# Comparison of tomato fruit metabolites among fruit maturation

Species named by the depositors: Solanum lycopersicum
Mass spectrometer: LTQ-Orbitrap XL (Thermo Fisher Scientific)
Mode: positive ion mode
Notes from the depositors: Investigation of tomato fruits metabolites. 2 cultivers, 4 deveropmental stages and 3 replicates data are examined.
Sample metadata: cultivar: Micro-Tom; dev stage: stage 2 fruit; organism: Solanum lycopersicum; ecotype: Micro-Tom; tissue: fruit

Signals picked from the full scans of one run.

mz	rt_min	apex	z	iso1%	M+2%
212.092	9.35	4.7e4	-	-	-
463.145	9.35	4.3e4	-	-	-
151.039	9.35	4.0e4	-	-	-
166.086	9.35	3.9e4	-	-	-
163.060	9.37	3.5e5	-	-	-
180.087	9.37	2.9e5	-	-	-
198.097	9.37	2.5e5	1	7	8
130.050	9.37	1.9e5	-	-	-
493.155	9.37	1.3e5	1	16	-
382.029	9.37	7.6e4	-	-	-
301.092	9.37	7.2e4	-	-	-
531.171	9.37	7.0e4	1	27	-
223.118	9.37	6.5e4	-	-	-
230.102	9.37	6.4e4	-	-	-
130.526	9.37	5.2e4	-	-	-
198.679	9.37	4.7e4	-	-	-
345.154	9.37	4.7e4	-	-	-
159.029	9.37	4.4e4	-	-	-
113.023	9.37	3.8e4	-	-	-
183.102	9.40	1.4e5	1	8	-
942.309	9.40	9.7e4	1	39	13
485.126	9.40	5.2e4	-	-	-
516.229	9.40	4.2e4	-	-	-
139.039	9.40	3.9e4	-	-	-
487.103	9.42	6.2e4	-	-	-
516.056	9.42	6.0e4	-	-	-
517.064	9.42	5.8e4	-	-	-
111.044	9.45	1.5e5	-	-	-
251.049	9.45	5.1e4	-	-	-
171.149	9.48	2.5e5	-	-	-
448.194	9.48	1.8e5	1	20	-
420.186	9.48	1.4e5	1	17	-
147.031	9.48	6.7e4	-	-	-
255.159	9.48	6.2e4	-	-	-
398.202	9.48	5.1e4	-	-	-
167.013	9.48	4.9e4	-	-	-
438.233	9.52	1.3e5	1	20	-
276.181	9.52	8.9e4	1	26	-
241.107	9.52	5.2e4	-	-	-
352.160	9.55	3.0e5	1	16	-
201.008	9.55	2.4e5	1	7	-
792.292	9.55	1.9e5	1	45	-
362.145	9.55	1.3e5	1	15	-
173.081	9.55	9.2e4	-	-	-
442.101	9.55	6.8e4	-	-	-
155.070	9.55	5.7e4	-	-	-
237.148	9.55	4.3e4	-	-	-
198.683	9.55	4.3e4	-	-	-
195.088	9.58	3.4e5	-	-	-
534.182	9.58	8.7e4	1	31	-
355.102	9.58	7.9e4	-	-	-
171.138	9.58	5.3e4	-	-	-
664.293	9.58	4.1e4	1	41	-
153.127	9.61	9.5e4	-	-	-
351.201	9.61	4.7e4	-	-	-
158.961	9.61	4.0e4	-	-	-
413.141	9.64	2.0e5	1	16	-
163.039	9.64	1.4e5	-	-	-
281.099	9.64	4.0e4	-	-	-
360.129	9.67	1.6e5	1	19	-
685.197	9.67	4.8e4	-	-	-
334.222	9.67	4.3e4	-	-	-
195.088	9.70	3.2e5	-	-	-
181.050	9.70	2.9e5	1	11	-
172.175	9.70	1.4e5	2	20	-
718.201	9.70	5.6e4	-	-	-
302.123	9.73	2.3e5	1	15	-
568.260	9.73	1.9e5	1	28	-
285.097	9.73	1.8e5	-	-	-
390.176	9.73	7.5e4	-	-	-
163.662	9.73	7.3e4	2	24	-
343.343	9.73	6.2e4	-	-	-
475.192	9.76	1.5e5	1	20	-
379.136	9.76	5.5e4	-	-	-
129.055	9.76	4.3e4	-	-	-
249.160	9.76	3.9e4	-	-	-
236.178	9.76	3.8e4	-	-	-
282.021	9.79	1.4e5	-	-	-
284.018	9.79	1.2e5	1	13	31
230.139	9.79	8.5e4	-	-	-
378.043	9.79	4.6e4	-	-	-
124.039	9.79	3.8e4	-	-	-
822.303	9.82	3.0e5	1	41	-
177.055	9.82	1.2e5	-	-	-
132.102	9.82	1.2e5	-	-	-
251.149	9.82	8.3e4	-	-	-
377.108	9.82	6.5e4	-	-	-
193.050	9.82	6.2e4	-	-	-
433.170	9.82	4.8e4	-	-	-
257.186	9.82	3.9e4	-	-	-
265.159	9.82	3.8e4	-	-	-
532.250	9.85	2.2e5	1	26	-
144.066	9.85	8.2e4	-	-	-
128.071	9.85	5.5e4	-	-	-
199.097	9.85	5.2e4	-	-	-
253.071	9.85	4.6e4	-	-	-
323.160	9.85	4.4e4	-	-	-
450.197	9.85	4.4e4	-	-	-
436.181	9.85	4.3e4	-	-	-
273.133	9.85	4.2e4	-	-	-
198.097	9.88	3.3e5	-	-	-
143.034	9.88	2.6e5	1	8	-
212.092	9.88	2.1e5	1	13	-
197.081	9.88	1.9e5	1	12	-
159.029	9.88	1.3e5	-	-	-
325.113	9.88	1.3e5	-	-	-
161.044	9.88	1.2e5	-	-	-
113.023	9.88	1.1e5	-	-	-
254.102	9.88	1.1e5	-	-	-
166.086	9.88	1.1e5	-	-	-
126.055	9.88	9.4e4	-	-	-
131.034	9.88	8.5e4	-	-	-
385.092	9.88	8.2e4	-	-	-
223.118	9.88	8.2e4	-	-	-
179.070	9.88	7.6e4	-	-	-
251.175	9.88	7.2e4	-	-	-
414.045	9.88	7.2e4	-	-	-
123.055	9.88	6.6e4	-	-	-
162.076	9.88	5.5e4	-	-	-
236.092	9.88	5.4e4	-	-	-
283.081	9.88	5.1e4	-	-	-
118.086	9.88	5.1e4	-	-	-
102.055	9.88	5.1e4	-	-	-
214.107	9.88	5.0e4	-	-	-
216.123	9.88	5.0e4	-	-	-
188.092	9.88	4.7e4	-	-	-
186.076	9.88	4.6e4	-	-	-
210.076	9.88	4.4e4	-	-	-
218.081	9.88	4.1e4	-	-	-
141.018	9.88	4.1e4	-	-	-
280.995	9.88	4.1e4	-	-	-
185.081	9.88	4.1e4	-	-	-
174.076	9.88	4.1e4	-	-	-
235.060	9.88	4.0e4	-	-	-
213.076	9.88	4.0e4	-	-	-
207.065	9.88	3.9e4	-	-	-
200.044	9.88	3.9e4	-	-	-
257.138	9.88	3.8e4	-	-	-
158.081	9.88	3.8e4	-	-	-
398.202	9.90	2.1e5	1	18	-
195.065	9.90	1.7e5	1	12	-
392.191	9.90	1.3e5	-	-	-
319.151	9.93	2.8e5	1	16	-
374.145	9.93	2.2e5	1	14	-
445.134	9.93	6.1e4	-	-	-
359.134	9.96	5.4e4	-	-	-
404.191	9.99	4.0e4	-	-	-
307.092	10.03	4.4e4	-	-	-
327.107	10.06	1.7e5	1	16	-
191.070	10.06	9.4e4	-	-	-
789.208	10.06	5.8e4	-	-	-
165.055	10.09	1.7e5	-	-	-
388.160	10.09	9.3e4	1	16	-
344.134	10.09	9.3e4	-	-	-
279.988	10.09	5.2e4	-	-	-
230.175	10.09	4.3e4	-	-	-
251.034	10.09	3.9e4	-	-	-
806.308	10.09	3.8e4	-	-	-
478.228	10.12	1.2e5	1	22	-
566.281	10.16	7.5e4	-	-	-
258.170	10.16	7.0e4	-	-	-
408.223	10.16	4.3e4	-	-	-
189.127	10.16	3.8e4	-	-	-
502.239	10.19	2.0e5	1	25	-
534.182	10.19	6.3e4	-	-	-
244.118	10.22	1.1e5	1	12	-
390.176	10.22	9.9e4	-	-	-
366.177	10.22	8.7e4	-	-	-
193.086	10.22	7.8e4	-	-	-
353.087	10.25	6.3e4	-	-	-
351.201	10.25	6.1e4	-	-	-
483.244	10.25	5.8e4	-	-	-
510.182	10.28	1.8e5	1	23	-
406.164	10.28	1.7e5	1	17	-
153.127	10.28	8.4e4	-	-	-
274.165	10.28	4.9e4	-	-	-
448.181	10.30	3.9e4	-	-	-
588.077	10.33	1.1e5	1	24	-
230.102	10.36	1.5e5	-	-	-
411.162	10.36	8.8e4	-	-	-
125.023	10.36	8.0e4	-	-	-
394.244	10.36	4.0e4	-	-	-
223.118	10.38	9.8e4	-	-	-
109.028	10.38	9.5e4	-	-	-
464.107	10.38	8.7e4	2	41	-
559.124	10.38	8.3e4	-	-	-
443.100	10.38	7.0e4	-	-	-
198.683	10.38	5.7e4	-	-	-
690.260	10.38	5.4e4	-	-	-
162.076	10.38	4.1e4	-	-	-
189.738	10.38	3.8e4	-	-	-
760.302	10.40	2.8e5	1	38	8
204.087	10.40	2.5e5	-	-	-
131.086	10.40	2.2e5	1	11	-
794.381	10.40	2.2e5	1	34	-
355.087	10.40	1.6e5	-	-	-
191.107	10.40	1.3e5	-	-	-
238.071	10.40	1.2e5	-	-	-
163.042	10.40	8.9e4	-	-	-
797.195	10.40	7.3e4	1	37	-
